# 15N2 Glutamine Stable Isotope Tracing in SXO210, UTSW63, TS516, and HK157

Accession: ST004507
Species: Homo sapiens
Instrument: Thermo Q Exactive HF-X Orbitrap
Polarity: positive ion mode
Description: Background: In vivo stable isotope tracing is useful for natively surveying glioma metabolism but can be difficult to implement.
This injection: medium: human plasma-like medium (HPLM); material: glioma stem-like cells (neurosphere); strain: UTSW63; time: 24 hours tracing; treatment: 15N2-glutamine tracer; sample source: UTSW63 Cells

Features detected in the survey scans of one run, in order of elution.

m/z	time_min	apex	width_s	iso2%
166.107	7.75	1.8e5	9	-
187.957	7.75	1.5e5	9	-
127.019	7.75	1.3e5	7	-
789.918	7.75	1.0e5	5	-
239.105	7.75	8.6e4	6	-
537.910	7.75	7.5e4	8	-
211.011	7.75	6.2e4	9	-
159.112	7.75	3.9e4	15	-
108.011	7.77	2.3e5	6	-
235.091	7.77	2.3e5	7	-
626.946	7.77	2.3e5	7	-
642.920	7.77	2.2e5	6	-
97.028	7.77	2.1e5	10	-
253.031	7.77	1.8e5	5	-
210.079	7.77	1.7e5	9	-
545.028	7.77	1.7e5	5	-
205.081	7.77	1.7e5	7	-
567.009	7.77	1.5e5	5	-
149.999	7.77	1.5e5	7	-
406.888	7.77	1.4e5	8	-
127.038	7.77	1.4e5	7	-
350.927	7.77	1.4e5	6	-
817.038	7.77	1.4e5	5	-
610.973	7.77	1.3e5	8	-
165.975	7.77	1.3e5	6	-
162.075	7.77	1.2e5	9	-
539.020	7.77	1.2e5	5	-
588.991	7.77	1.1e5	5	-
165.973	7.77	1.0e5	6	-
325.051	7.77	1.0e5	8	-
443.991	7.77	8.0e4	5	-
96.044	7.77	7.8e4	14	-
237.115	7.77	6.8e4	13	-
77.625	7.77	6.6e4	7	-
172.975	7.77	5.9e4	22	-
138.066	7.77	5.5e4	9	-
80.049	7.79	2.5e5	12	-
85.028	7.79	2.4e5	7	-
269.127	7.79	2.1e5	7	-
390.913	7.79	1.9e5	9	-
